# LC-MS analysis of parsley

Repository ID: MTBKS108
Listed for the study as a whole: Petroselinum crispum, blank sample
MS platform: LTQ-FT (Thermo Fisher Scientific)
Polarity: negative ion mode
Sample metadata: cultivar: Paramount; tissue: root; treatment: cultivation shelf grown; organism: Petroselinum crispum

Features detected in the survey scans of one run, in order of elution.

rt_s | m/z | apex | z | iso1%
313 | 181.0716 | 1.4e4 | - | -
333 | 227.0771 | 9.7e3 | - | -
337 | 207.0509 | 6.9e3 | - | -
340 | 307.8556 | 6.7e3 | - | -
361 | 352.8534 | 7.3e3 | - | -
366 | 235.9259 | 9.0e3 | - | -
399 | 387.1140 | 7.2e3 | - | -
561 | 418.8878 | 1.4e4 | - | -
570 | 846.0760 | 1.2e4 | - | -
570 | 839.1719 | 9.6e3 | - | -
570 | 225.0615 | 6.6e3 | - | -
582 | 702.3842 | 3.2e4 | - | -
582 | 557.9116 | 2.6e4 | - | -
582 | 603.8990 | 2.3e4 | - | -
582 | 1060.8244 | 1.8e4 | - | -
582 | 518.8369 | 1.1e4 | - | -
586 | 732.8809 | 8.9e4 | 1 | 38
586 | 901.8515 | 6.3e4 | - | -
586 | 545.9128 | 4.2e4 | - | -
586 | 900.8524 | 3.7e4 | - | -
586 | 842.8591 | 3.6e4 | - | -
586 | 544.4119 | 2.8e4 | - | -
586 | 1071.8185 | 2.6e4 | - | -
586 | 561.1977 | 2.5e4 | - | -
586 | 806.5362 | 2.4e4 | 3 | 143
586 | 542.8956 | 2.4e4 | - | -
586 | 1101.8208 | 2.1e4 | - | -
586 | 785.8634 | 2.0e4 | - | -
586 | 791.8616 | 2.0e4 | - | -
586 | 704.3858 | 1.3e4 | - | -
590 | 844.8601 | 1.1e5 | 1 | 82
590 | 788.8685 | 1.0e5 | - | -
590 | 700.8853 | 6.9e4 | - | -
590 | 659.8906 | 5.6e4 | 2 | 83
590 | 960.8384 | 5.5e4 | - | -
590 | 645.3955 | 5.4e4 | - | -
590 | 964.8371 | 4.9e4 | - | -
590 | 658.8917 | 4.6e4 | - | -
590 | 1073.8158 | 4.5e4 | - | -
590 | 815.8666 | 4.5e4 | 2 | 69
590 | 544.9126 | 4.4e4 | - | -
590 | 829.8666 | 4.4e4 | 2 | 125
590 | 729.3822 | 4.3e4 | - | -
590 | 715.8814 | 4.1e4 | 2 | 90
590 | 476.9221 | 3.5e4 | - | -
590 | 1017.8218 | 3.3e4 | - | -
590 | 589.4060 | 3.1e4 | - | -
590 | 1001.8285 | 3.1e4 | - | -
590 | 546.9115 | 2.7e4 | - | -
590 | 931.3474 | 2.7e4 | 2 | 148
590 | 1130.7999 | 2.7e4 | 1 | 81
590 | 746.3554 | 2.5e4 | - | -
590 | 890.8508 | 2.5e4 | - | -
590 | 530.9164 | 2.5e4 | - | -
590 | 600.9083 | 2.2e4 | - | -
590 | 1117.3040 | 2.2e4 | - | -
590 | 488.4220 | 2.1e4 | - | -
590 | 911.8426 | 1.9e4 | - | -
590 | 962.8343 | 1.7e4 | - | -
594 | 787.8708 | 8.2e4 | - | -
594 | 645.8959 | 7.5e4 | 2 | 51
594 | 816.8654 | 7.4e4 | 2 | 53
594 | 843.8623 | 6.7e4 | 2 | 72
594 | 1016.8291 | 6.6e4 | 1 | 59
594 | 758.8791 | 6.0e4 | - | -
594 | 732.3781 | 5.8e4 | 1 | 42
594 | 475.9239 | 5.7e4 | - | -
594 | 616.4009 | 5.7e4 | - | -
594 | 904.8451 | 4.5e4 | - | -
594 | 603.4026 | 4.4e4 | 1 | 58
594 | 887.3539 | 3.6e4 | 2 | 160
594 | 932.8494 | 3.3e4 | - | -
594 | 1044.8266 | 3.3e4 | 1 | 94
594 | 715.3852 | 2.8e4 | - | -
594 | 661.3953 | 2.6e4 | - | -
594 | 1024.8201 | 2.4e4 | - | -
594 | 1117.8199 | 2.0e4 | - | -
594 | 762.8818 | 1.7e4 | - | -
598 | 902.8505 | 7.6e4 | 2 | 55
598 | 545.4130 | 5.5e4 | 1 | 47
598 | 646.8963 | 5.4e4 | - | -
598 | 1002.8239 | 4.7e4 | - | -
598 | 988.8339 | 4.0e4 | 1 | 80
598 | 601.4031 | 3.7e4 | - | -
598 | 872.8612 | 3.6e4 | 2 | 83
598 | 1015.8272 | 3.6e4 | - | -
598 | 987.8367 | 3.6e4 | - | -
598 | 675.3893 | 3.5e4 | - | -
598 | 680.8778 | 3.3e4 | 2 | 85
598 | 901.3466 | 3.1e4 | - | -
598 | 1017.3298 | 3.0e4 | 2 | 128
598 | 681.8721 | 3.0e4 | - | -
598 | 531.4174 | 3.0e4 | - | -
598 | 944.3412 | 2.8e4 | 2 | 153
598 | 1187.7966 | 2.6e4 | - | -
598 | 703.3843 | 2.6e4 | - | -
598 | 1159.8015 | 2.4e4 | - | -
598 | 675.7505 | 2.3e4 | - | -
598 | 883.8505 | 2.3e4 | - | -
598 | 975.8170 | 2.2e4 | - | -
598 | 929.8553 | 2.2e4 | - | -
598 | 769.8709 | 2.0e4 | - | -
598 | 610.5698 | 1.7e4 | - | -
602 | 158.9786 | 9.2e4 | - | -
602 | 701.8861 | 8.9e4 | - | -
602 | 644.8945 | 7.3e4 | - | -
602 | 789.8705 | 6.8e4 | 1 | 50
602 | 958.8395 | 6.6e4 | - | -
602 | 601.9028 | 6.6e4 | 2 | 83
602 | 845.3613 | 5.7e4 | 2 | 151
602 | 617.4000 | 5.2e4 | - | -
602 | 772.8738 | 5.2e4 | 2 | 123
602 | 787.3706 | 5.2e4 | - | -
602 | 659.3938 | 5.2e4 | - | -
602 | 716.8802 | 4.8e4 | 2 | 89
602 | 1072.8204 | 4.8e4 | - | -
602 | 558.4113 | 4.5e4 | - | -
602 | 902.3484 | 4.1e4 | - | -
602 | 1074.8158 | 4.1e4 | 1 | 67
602 | 591.9021 | 4.0e4 | 1 | 41
602 | 587.4061 | 3.7e4 | - | -
602 | 957.8412 | 3.6e4 | - | -
602 | 960.3493 | 3.5e4 | - | -
602 | 671.8921 | 3.5e4 | 2 | 117
602 | 795.8588 | 3.5e4 | 2 | 88
602 | 802.8549 | 3.3e4 | 2 | 55
602 | 644.3931 | 3.3e4 | - | -
602 | 1116.8016 | 3.1e4 | - | -
602 | 746.8647 | 3.1e4 | - | -
602 | 803.8534 | 3.0e4 | - | -
602 | 503.4209 | 3.0e4 | - | -
602 | 772.3650 | 3.0e4 | - | -
602 | 961.8395 | 2.8e4 | - | -
602 | 875.8536 | 2.7e4 | - | -
602 | 647.8913 | 2.6e4 | - | -
602 | 882.8413 | 2.5e4 | - | -
602 | 657.8867 | 2.4e4 | 2 | 110
602 | 956.8395 | 2.3e4 | - | -
602 | 705.8859 | 2.2e4 | - | -
602 | 560.3287 | 2.2e4 | - | -
602 | 734.8843 | 2.1e4 | - | -
602 | 481.1381 | 1.8e4 | - | -
602 | 643.8963 | 1.6e4 | - | -
602 | 518.4684 | 1.5e4 | - | -
602 | 244.9635 | 1.5e4 | - | -
602 | 845.5378 | 1.5e4 | - | -
602 | 274.9726 | 1.5e4 | - | -
607 | 731.3795 | 9.1e4 | - | -
607 | 759.8768 | 7.4e4 | 2 | 64
607 | 959.8310 | 7.0e4 | - | -
607 | 746.8548 | 5.9e4 | - | -
607 | 602.8890 | 5.5e4 | - | -
607 | 588.4056 | 5.5e4 | - | -
607 | 788.3690 | 5.3e4 | 1 | 75
607 | 502.4191 | 5.1e4 | - | -
607 | 775.3719 | 4.9e4 | 2 | 75
607 | 759.3769 | 4.9e4 | - | -
607 | 604.8808 | 4.9e4 | - | -
607 | 501.4205 | 4.8e4 | - | -
607 | 603.8843 | 4.5e4 | - | -
607 | 505.9187 | 4.5e4 | - | -
607 | 630.8800 | 4.2e4 | - | -
607 | 517.7204 | 4.1e4 | - | -
607 | 519.2142 | 3.8e4 | - | -
607 | 814.8618 | 3.8e4 | - | -
607 | 744.8606 | 3.8e4 | - | -
607 | 745.8640 | 3.7e4 | - | -
607 | 930.8493 | 3.7e4 | - | -
607 | 737.8707 | 3.6e4 | - | -
607 | 646.3908 | 3.6e4 | - | -
607 | 612.6500 | 3.5e4 | - | -
607 | 761.8767 | 3.4e4 | - | -
607 | 966.8246 | 3.1e4 | - | -
607 | 853.3520 | 3.1e4 | 2 | 71
607 | 614.1751 | 2.9e4 | - | -
607 | 851.8435 | 2.9e4 | - | -
607 | 1120.6342 | 2.9e4 | - | -
607 | 874.3559 | 2.9e4 | 2 | 159
607 | 1160.8093 | 2.8e4 | - | -
607 | 1025.8168 | 2.8e4 | - | -
607 | 860.8384 | 2.7e4 | - | -
607 | 1018.8221 | 2.7e4 | - | -
607 | 911.3209 | 2.7e4 | - | -
607 | 847.3494 | 2.6e4 | - | -
607 | 943.8525 | 2.5e4 | - | -
607 | 910.8468 | 2.5e4 | - | -
607 | 1124.1130 | 2.3e4 | - | -
607 | 819.8705 | 2.3e4 | - | -
607 | 540.8992 | 2.3e4 | - | -
607 | 780.8672 | 2.2e4 | 2 | 113
607 | 276.9529 | 2.0e4 | - | -
607 | 736.8671 | 1.9e4 | - | -
610 | 288.9363 | 5.6e4 | - | -
610 | 632.8744 | 4.3e4 | - | -
610 | 750.2106 | 3.3e4 | - | -
610 | 962.2516 | 3.2e4 | - | -
610 | 747.0957 | 3.1e4 | - | -
610 | 615.4011 | 3.1e4 | - | -
610 | 739.3719 | 3.0e4 | 2 | 97
610 | 677.0278 | 2.8e4 | - | -
